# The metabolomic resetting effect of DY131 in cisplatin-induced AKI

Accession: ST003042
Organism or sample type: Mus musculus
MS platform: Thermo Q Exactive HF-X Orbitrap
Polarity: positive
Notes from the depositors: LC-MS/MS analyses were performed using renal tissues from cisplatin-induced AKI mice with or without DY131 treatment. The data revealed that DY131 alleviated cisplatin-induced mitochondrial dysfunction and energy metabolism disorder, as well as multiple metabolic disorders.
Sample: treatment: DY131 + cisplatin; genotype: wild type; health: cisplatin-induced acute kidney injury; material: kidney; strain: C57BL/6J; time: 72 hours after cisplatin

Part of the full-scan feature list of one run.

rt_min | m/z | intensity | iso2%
7.52 | 298.1 | 5.3e4 | -
7.52 | 407.1 | 4.3e4 | -
7.52 | 224.1 | 3.7e4 | -
7.54 | 235.1 | 3.6e5 | -
7.54 | 178.0 | 6.5e4 | -
7.54 | 207.1 | 2.7e4 | -
7.54 | 197.1 | 1.5e4 | -
7.54 | 189.0 | 1.4e4 | -
7.55 | 288.3 | 2.0e5 | -
7.55 | 263.0 | 1.8e5 | -
7.55 | 165.0 | 1.2e5 | -
7.55 | 251.0 | 6.5e4 | -
7.55 | 328.1 | 3.6e4 | -
7.57 | 195.0 | 3.7e5 | -
7.57 | 96.0 | 3.5e5 | -
7.57 | 145.0 | 3.4e5 | -
7.57 | 345.0 | 3.1e5 | -
7.57 | 208.2 | 2.4e5 | -
7.57 | 126.1 | 2.4e5 | -
7.57 | 168.1 | 2.1e5 | -
7.57 | 630.1 | 1.8e5 | -
7.57 | 257.0 | 1.2e5 | -
7.57 | 405.0 | 1.2e5 | -
7.57 | 98.1 | 1.2e5 | -
7.57 | 848.1 | 9.4e4 | -
7.57 | 427.0 | 9.1e4 | -
7.57 | 190.0 | 8.8e4 | -
7.57 | 214.0 | 7.1e4 | -
7.57 | 625.1 | 6.7e4 | -
7.57 | 306.1 | 5.1e4 | -
7.57 | 211.0 | 2.6e4 | -
7.57 | 279.0 | 2.5e4 | -
7.57 | 119.1 | 2.0e4 | -
7.57 | 179.1 | 1.9e4 | -
7.57 | 438.2 | 1.7e4 | -
7.58 | 262.1 | 3.2e5 | -
7.58 | 587.3 | 1.8e5 | -
7.58 | 353.1 | 1.1e5 | -
7.58 | 310.1 | 5.7e4 | -
7.58 | 498.1 | 3.7e4 | -
